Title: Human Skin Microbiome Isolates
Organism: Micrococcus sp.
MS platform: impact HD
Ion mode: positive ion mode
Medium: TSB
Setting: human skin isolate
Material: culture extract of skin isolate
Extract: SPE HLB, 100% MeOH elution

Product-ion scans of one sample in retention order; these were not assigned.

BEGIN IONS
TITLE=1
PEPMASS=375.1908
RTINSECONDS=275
126.993 3
130.975 3
138.996 2
148.987 2
154.992 5
179.030 9
194.056 2
195.063 6
211.060 17
212.065 3
287.098 4
302.123 8
315.129 2
319.124 10
320.130 3
343.163 73
344.166 18
345.159 4
358.187 100
359.190 26
360.187 7
375.190 95
END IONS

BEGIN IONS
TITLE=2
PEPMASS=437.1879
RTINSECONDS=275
110.042 1
120.056 1
130.975 1
167.001 1
187.003 1
205.016 1
223.028 1
226.134 1
303.112 2
358.194 1
397.172 17
398.178 5
399.168 1
415.183 4
416.185 1
437.188 100
END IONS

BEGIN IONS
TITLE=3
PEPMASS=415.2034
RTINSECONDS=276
84.010 5
91.022 5
107.056 10
119.058 100
120.061 16
130.974 15
135.055 22
148.987 9
END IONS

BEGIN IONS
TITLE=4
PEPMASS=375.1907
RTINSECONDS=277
130.976 6
148.987 6
153.013 2
154.992 3
167.000 5
179.031 8
195.064 5
211.061 17
212.064 2
223.031 3
287.098 3
302.121 8
315.134 3
319.122 9
320.129 3
343.163 60
344.167 17
345.159 5
358.187 100
359.191 21
360.186 7
375.190 94
END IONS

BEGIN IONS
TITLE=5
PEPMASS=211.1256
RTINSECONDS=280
70.029 84
71.033 6
72.009 13
86.063 30
98.029 77
110.031 6
111.998 8
112.961 8
114.063 64
127.060 6
130.974 6
137.044 7
138.102 72
153.043 17
154.049 90
155.058 13
155.131 21
167.131 8
183.127 40
194.095 16
209.109 8
211.125 100
END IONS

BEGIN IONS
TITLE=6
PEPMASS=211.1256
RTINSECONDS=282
70.030 56
72.009 10
86.064 31
98.029 99
109.047 11
110.033 8
112.960 5
114.063 47
127.057 10
130.974 8
137.044 5
138.102 63
150.040 7
153.043 11
154.050 100
155.055 9
155.132 8
166.101 5
167.131 9
183.128 22
209.106 8
211.125 71
END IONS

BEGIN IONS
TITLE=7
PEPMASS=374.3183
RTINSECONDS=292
81.035 3
100.941 3
110.042 3
116.958 3
130.974 16
148.988 12
153.021 3
167.001 6
223.032 10
255.217 100
256.220 20
374.318 4
END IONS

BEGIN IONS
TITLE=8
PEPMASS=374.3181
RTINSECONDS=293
112.962 3
130.974 12
148.989 3
167.001 4
223.030 4
255.217 100
256.221 18
374.314 3
END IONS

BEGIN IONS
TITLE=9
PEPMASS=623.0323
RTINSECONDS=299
125.964 5
269.923 5
287.936 5
289.931 8
291.925 5
331.944 13
333.938 4
351.952 10
353.946 6
373.955 5
393.963 23
395.959 5
413.971 15
415.966 16
455.982 20
457.978 8
475.989 25
477.985 40
540.004 100
541.007 9
558.015 33
623.031 80
END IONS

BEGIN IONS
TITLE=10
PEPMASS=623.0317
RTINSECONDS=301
125.964 4
269.924 5
274.918 4
287.934 4
289.931 7
290.916 5
291.925 5
331.943 15
333.938 5
351.950 10
353.945 6
393.963 25
413.971 16
415.965 14
455.982 21
457.980 7
475.990 25
477.985 40
540.003 100
541.006 11
558.015 33
623.032 81
END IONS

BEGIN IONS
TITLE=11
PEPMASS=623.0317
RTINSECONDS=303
269.923 5
287.934 4
289.930 8
290.914 5
291.927 5
329.949 5
331.943 14
333.940 4
351.950 9
353.945 6
393.963 24
395.959 5
413.970 15
415.966 15
455.982 21
457.979 7
475.989 23
477.985 37
540.004 100
541.005 8
558.015 32
623.031 74
END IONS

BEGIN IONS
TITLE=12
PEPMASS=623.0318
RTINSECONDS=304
125.964 4
269.922 5
287.934 5
289.931 7
291.927 5
329.947 4
331.944 12
351.951 11
353.945 5
373.956 5
393.962 25
395.958 5
413.970 17
415.965 14
455.982 22
457.978 6
475.989 24
477.985 40
540.003 100
541.006 10
558.015 32
623.032 78
END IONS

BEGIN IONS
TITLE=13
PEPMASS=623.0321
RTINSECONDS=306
125.965 4
269.923 6
287.935 5
289.931 8
290.915 5
329.949 4
331.944 12
333.939 6
351.952 9
353.947 4
393.964 27
395.959 4
413.971 15
415.967 14
455.982 22
457.979 7
475.989 23
477.985 40
540.003 100
541.006 9
558.015 34
623.031 78
END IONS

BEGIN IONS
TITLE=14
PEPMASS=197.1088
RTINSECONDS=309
70.029 35
72.046 11
98.029 52
98.946 5
100.045 14
122.058 4
124.084 39
126.051 9
135.073 5
137.045 7
141.111 5
153.041 12
154.049 100
155.055 8
169.111 27
179.096 5
197.108 28
END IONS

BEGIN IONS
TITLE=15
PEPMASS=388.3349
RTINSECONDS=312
70.029 3
88.043 3
114.063 8
115.007 2
132.076 57
133.080 5
150.087 5
283.250 100
284.252 19
285.256 3
388.333 10
END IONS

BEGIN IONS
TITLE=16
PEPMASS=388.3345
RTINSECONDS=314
70.030 5
88.043 6
95.057 2
114.062 8
130.974 3
132.075 76
133.081 7
150.088 7
167.002 2
283.251 100
284.253 22
285.257 2
388.335 14
END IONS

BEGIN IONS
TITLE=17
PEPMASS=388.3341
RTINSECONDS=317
70.030 3
88.042 8
114.062 5
132.075 72
133.077 4
150.089 7
167.030 4
207.018 3
223.044 5
225.025 19
227.021 5
261.060 5
281.035 3
283.249 100
284.252 17
299.049 9
370.080 3
388.333 19
END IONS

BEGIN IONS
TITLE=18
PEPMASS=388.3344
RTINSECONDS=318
114.064 11
132.076 64
133.080 6
148.988 6
149.019 8
167.035 12
207.014 19
208.014 4
208.991 4
209.016 4
223.045 28
224.048 8
225.026 88
226.026 18
281.037 15
283.250 100
284.254 31
299.050 24
300.053 9
388.335 13
END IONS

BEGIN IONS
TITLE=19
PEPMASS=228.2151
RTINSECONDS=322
74.024 5
86.063 4
88.044 12
92.988 5
102.061 6
148.068 5
181.073 6
228.215 100
END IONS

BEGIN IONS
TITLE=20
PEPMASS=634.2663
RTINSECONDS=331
142.914 8
204.013 12
311.283 100
312.289 25
368.344 14
369.346 5
510.278 17
511.284 13
634.269 19
END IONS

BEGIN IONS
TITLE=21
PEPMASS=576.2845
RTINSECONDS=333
132.077 19
150.088 32
212.041 54
230.052 100
231.055 7
292.006 5
311.281 20
312.288 7
416.370 5
END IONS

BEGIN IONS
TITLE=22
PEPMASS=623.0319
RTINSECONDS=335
269.924 5
287.934 6
289.930 7
291.927 5
309.939 4
329.947 5
331.943 14
351.951 9
353.946 7
373.956 6
393.964 26
395.960 4
413.971 16
415.966 14
455.982 23
457.979 9
475.990 24
477.985 41
540.004 100
541.006 9
558.015 35
623.032 85
END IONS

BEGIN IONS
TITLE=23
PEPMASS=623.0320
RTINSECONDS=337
269.922 6
287.935 5
289.931 9
290.914 5
291.926 5
329.947 5
331.943 15
351.951 10
353.946 4
373.956 5
393.963 24
395.961 5
413.970 18
415.966 15
455.983 22
457.979 6
475.989 25
477.985 42
540.004 100
541.007 8
558.015 34
623.032 78
END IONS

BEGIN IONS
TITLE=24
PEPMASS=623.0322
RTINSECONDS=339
269.923 5
289.931 6
290.915 5
291.927 4
329.949 5
331.944 11
333.939 4
351.950 9
353.946 4
373.957 5
393.964 23
395.958 4
413.970 16
415.966 15
455.983 22
457.979 7
475.990 24
477.985 35
540.004 100
541.007 9
558.015 31
623.032 77
END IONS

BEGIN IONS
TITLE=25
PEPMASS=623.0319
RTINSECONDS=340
269.924 4
287.936 5
289.932 6
290.916 4
291.927 4
311.937 4
331.943 14
333.940 5
351.950 8
353.947 5
373.955 4
393.964 25
413.970 15
415.966 17
455.983 20
457.977 7
475.989 22
477.985 38
540.004 100
541.006 11
558.016 33
623.032 82
END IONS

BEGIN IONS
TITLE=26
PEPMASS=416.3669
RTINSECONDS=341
88.043 3
114.063 10
132.075 76
133.079 7
150.087 5
251.032 4
311.283 100
312.287 27
313.291 3
416.366 17
END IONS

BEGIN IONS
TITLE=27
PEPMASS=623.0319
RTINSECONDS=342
269.922 5
287.935 5
289.929 8
290.916 5
291.926 4
329.948 4
331.943 15
333.941 4
351.950 9
353.946 5
393.963 25
395.958 6
413.970 15
415.967 16
455.983 20
457.979 8
475.989 23
477.985 40
540.004 100
541.007 8
558.015 33
623.032 73
END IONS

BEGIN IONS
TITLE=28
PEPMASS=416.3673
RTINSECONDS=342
86.063 3
88.042 5
97.071 2
114.063 8
132.075 89
133.079 7
150.088 7
251.031 5
311.283 100
312.286 33
313.287 4
416.368 19
END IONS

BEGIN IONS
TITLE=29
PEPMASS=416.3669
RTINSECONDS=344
70.029 4
114.062 9
132.075 67
133.079 9
150.089 6
251.029 2
283.251 2
311.283 100
312.286 24
313.288 2
416.367 14
END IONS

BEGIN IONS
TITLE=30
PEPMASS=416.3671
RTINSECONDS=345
70.030 2
88.045 3
114.063 8
132.075 75
133.078 9
150.087 6
251.029 3
311.283 100
312.286 25
313.289 3
416.366 14
END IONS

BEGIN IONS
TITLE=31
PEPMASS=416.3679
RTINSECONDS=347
70.031 4
88.043 8
114.063 6
132.076 95
133.078 4
150.088 5
251.034 6
283.245 4
311.284 100
312.286 33
416.370 21
END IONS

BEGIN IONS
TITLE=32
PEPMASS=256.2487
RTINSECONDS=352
74.025 2
83.054 1
85.073 1
88.043 17
97.068 2
100.045 2
102.060 16
116.078 4
130.096 2
130.973 1
158.129 2
172.149 2
256.248 100
END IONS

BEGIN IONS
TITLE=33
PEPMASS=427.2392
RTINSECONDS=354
96.060 7
167.082 5
301.131 6
311.282 100
312.284 8
315.106 7
427.237 10
END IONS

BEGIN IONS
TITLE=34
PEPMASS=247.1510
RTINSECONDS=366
70.029 5
83.028 10
98.030 4
103.024 5
105.041 4
107.031 6
120.053 21
121.056 5
124.059 100
125.061 4
148.063 17
154.050 17
165.091 10
170.076 4
END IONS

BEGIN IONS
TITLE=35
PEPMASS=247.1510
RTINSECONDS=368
107.031 9
120.053 22
124.060 100
125.061 6
148.063 35
153.042 5
154.050 14
165.090 11
172.094 6
189.096 5
END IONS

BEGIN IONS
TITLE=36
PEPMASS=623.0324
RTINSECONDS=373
269.923 6
289.931 9
290.916 5
291.926 5
329.949 5
331.944 13
333.940 5
351.951 10
353.946 6
373.958 5
393.963 29
395.959 6
413.970 18
415.965 15
455.982 21
457.978 7
475.990 22
477.985 41
540.004 100
541.008 9
558.016 33
623.032 75
END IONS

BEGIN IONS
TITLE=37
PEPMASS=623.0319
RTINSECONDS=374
125.964 6
269.924 5
287.935 5
289.930 8
291.926 4
329.948 5
331.944 14
333.939 5
351.949 11
353.947 5
373.954 5
393.963 25
413.970 17
415.966 13
455.983 21
457.979 7
475.990 23
477.986 44
540.004 100
541.006 8
558.015 35
623.032 79
END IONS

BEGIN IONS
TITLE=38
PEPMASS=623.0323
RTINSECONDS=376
125.964 4
269.922 5
287.935 5
289.930 6
290.916 5
291.926 5
331.944 14
333.939 5
351.950 9
353.946 6
393.963 26
395.958 5
413.970 17
415.966 15
455.982 22
457.979 8
475.989 28
477.985 39
540.004 100
541.007 9
558.015 32
623.032 88
END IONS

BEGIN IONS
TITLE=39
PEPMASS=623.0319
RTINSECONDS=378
125.964 5
269.924 7
289.930 8
290.914 6
291.927 5
311.936 5
331.944 14
351.950 10
353.945 6
373.955 5
393.963 28
395.958 6
413.971 19
415.966 15
455.982 23
457.978 8
475.990 26
477.985 42
540.004 100
541.006 9
558.016 33
623.032 80
END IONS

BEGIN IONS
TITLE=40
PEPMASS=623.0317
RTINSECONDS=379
125.965 5
269.923 5
287.935 5
289.930 9
290.914 4
329.948 5
331.944 13
333.940 4
351.950 10
353.946 6
373.955 5
393.963 26
413.971 16
415.966 14
455.983 21
457.978 7
475.989 24
477.985 42
540.004 100
541.008 9
558.014 31
623.032 82
END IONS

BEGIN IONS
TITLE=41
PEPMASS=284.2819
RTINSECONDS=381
83.052 5
88.044 11
95.057 5
102.061 8
172.148 3
214.198 4
284.282 100
END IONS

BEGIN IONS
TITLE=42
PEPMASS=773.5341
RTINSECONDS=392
194.983 100
579.532 19
580.535 7
603.516 4
771.533 4
773.532 15
END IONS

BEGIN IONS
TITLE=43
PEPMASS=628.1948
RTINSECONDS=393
149.020 13
167.032 11
223.046 58
224.045 9
225.026 33
266.984 12
281.039 15
282.038 8
284.997 47
285.996 18
286.995 8
299.048 61
300.049 17
341.005 11
355.060 100
356.060 31
357.057 21
359.020 28
360.022 9
371.091 16
429.084 9
625.036 13
END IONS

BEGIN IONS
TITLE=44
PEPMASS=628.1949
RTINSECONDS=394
73.011 10
149.020 9
223.047 50
224.048 18
225.026 39
266.985 15
281.039 16
284.997 45
285.999 11
286.995 11
299.050 46
300.051 15
301.047 9
341.008 12
355.061 100
356.061 45
357.059 21
359.021 25
360.019 13
371.090 10
429.084 11
625.032 12
END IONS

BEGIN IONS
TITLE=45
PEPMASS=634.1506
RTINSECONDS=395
223.047 9
225.029 10
226.042 6
282.043 6
284.999 7
286.994 21
287.997 7
300.050 11
356.060 16
357.061 25
358.059 19
359.058 9
361.019 13
373.087 9
631.394 6
634.151 100
END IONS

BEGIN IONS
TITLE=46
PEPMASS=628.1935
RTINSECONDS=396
73.012 12
149.020 10
167.032 8
223.046 57
224.046 12
225.026 32
266.987 14
281.035 16
284.996 50
285.998 11
299.050 63
300.050 20
301.045 8
355.060 100
356.062 38
357.058 22
359.020 29
360.022 13
361.022 8
371.096 12
372.091 8
625.035 13
END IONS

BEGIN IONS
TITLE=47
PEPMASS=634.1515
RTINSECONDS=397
223.050 13
224.048 23
225.026 14
226.039 20
242.830 13
286.000 17
287.991 21
299.049 15
301.047 25
302.044 17
329.233 14
355.062 25
356.061 15
357.059 50
358.063 24
359.057 15
631.507 12
634.150 100
END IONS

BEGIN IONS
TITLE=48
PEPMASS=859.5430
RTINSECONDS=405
194.982 1
697.494 1
859.544 100
END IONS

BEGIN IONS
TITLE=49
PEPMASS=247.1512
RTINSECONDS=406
83.026 5
93.038 4
98.029 3
103.025 3
107.030 8
120.052 13
124.060 100
125.063 4
148.062 30
154.049 4
165.090 15
172.089 3
END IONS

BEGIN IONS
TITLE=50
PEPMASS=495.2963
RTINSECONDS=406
441.211 7
493.230 5
495.294 100
END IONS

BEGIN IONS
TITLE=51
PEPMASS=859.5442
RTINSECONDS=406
565.523 1
859.541 100
END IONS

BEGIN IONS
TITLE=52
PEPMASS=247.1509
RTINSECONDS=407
83.029 5
98.028 3
107.031 8
120.053 12
124.060 100
125.061 4
148.061 23
149.065 6
154.051 9
165.090 10
189.092 3
END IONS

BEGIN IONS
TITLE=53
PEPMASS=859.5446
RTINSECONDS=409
859.177 1
859.545 100
END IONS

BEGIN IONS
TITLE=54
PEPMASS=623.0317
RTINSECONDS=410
125.964 5
269.922 5
287.935 4
289.930 8
291.927 4
329.947 5
331.943 13
333.940 4
351.950 9
353.946 5
373.956 5
393.963 23
413.971 18
415.966 13
455.983 21
457.979 8
475.990 23
477.985 38
540.004 100
541.008 8
558.015 31
623.031 79
END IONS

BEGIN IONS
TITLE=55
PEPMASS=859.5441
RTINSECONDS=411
194.982 6
859.543 100
END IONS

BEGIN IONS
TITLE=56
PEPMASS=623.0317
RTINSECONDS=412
269.923 6
287.935 5
289.930 6
290.914 5
291.926 5
331.943 13
351.951 9
352.934 5
353.946 5
373.956 4
393.963 25
395.960 5
413.971 13
415.965 15
455.982 20
457.978 5
475.989 24
477.985 36
540.004 100
541.006 10
558.014 32
623.032 85
END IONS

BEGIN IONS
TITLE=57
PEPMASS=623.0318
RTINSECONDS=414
269.923 5
287.934 4
289.931 7
290.914 5
291.927 5
329.948 4
331.943 13
351.951 11
353.946 5
373.956 4
393.963 23
395.962 4
413.970 16
415.966 15
455.982 22
457.978 7
475.989 24
477.984 40
540.004 100
541.006 10
558.015 33
623.032 77
END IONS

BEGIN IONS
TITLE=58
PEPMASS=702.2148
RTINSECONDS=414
167.032 12
194.983 57
223.046 47
225.026 18
266.984 9
281.038 11
284.996 32
297.071 12
299.049 57
300.051 16
341.009 12
355.062 100
356.062 36
357.060 15
359.019 50
360.020 18
361.017 10
371.092 28
372.094 9
429.082 24
430.084 10
509.452 16
END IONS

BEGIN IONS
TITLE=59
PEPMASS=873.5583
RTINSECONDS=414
194.982 2
387.267 1
579.533 2
703.455 2
707.167 1
708.165 1
725.436 1
873.558 100
END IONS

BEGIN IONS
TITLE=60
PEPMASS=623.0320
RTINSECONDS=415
125.964 4
269.923 5
287.935 4
289.931 8
290.914 5
291.925 4
329.949 5
331.943 12
333.939 5
351.951 10
373.956 4
393.962 24
413.970 16
415.966 17
455.982 22
457.979 7
475.989 24
477.985 39
540.004 100
541.005 9
558.015 33
623.031 81
END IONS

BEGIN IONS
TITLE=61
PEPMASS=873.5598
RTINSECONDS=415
194.983 1
355.236 1
873.560 100
END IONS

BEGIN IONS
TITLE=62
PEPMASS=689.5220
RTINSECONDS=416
84.996 18
95.055 19
97.070 18
108.998 40
109.072 32
111.089 45
123.089 34
127.012 35
137.107 31
145.025 92
151.124 19
194.983 26
207.190 22
211.186 43
355.239 100
356.245 25
369.254 80
370.257 22
373.254 23
387.267 27
686.440 85
687.443 21
END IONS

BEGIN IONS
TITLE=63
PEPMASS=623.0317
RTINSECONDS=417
269.924 4
287.934 4
289.930 6
290.915 4
291.927 4
329.947 4
331.943 13
351.950 8
353.946 5
373.956 4
393.962 23
395.959 5
413.970 14
415.965 13
455.982 21
457.979 7
475.989 20
477.985 39
540.004 100
541.004 7
558.015 32
623.031 78
END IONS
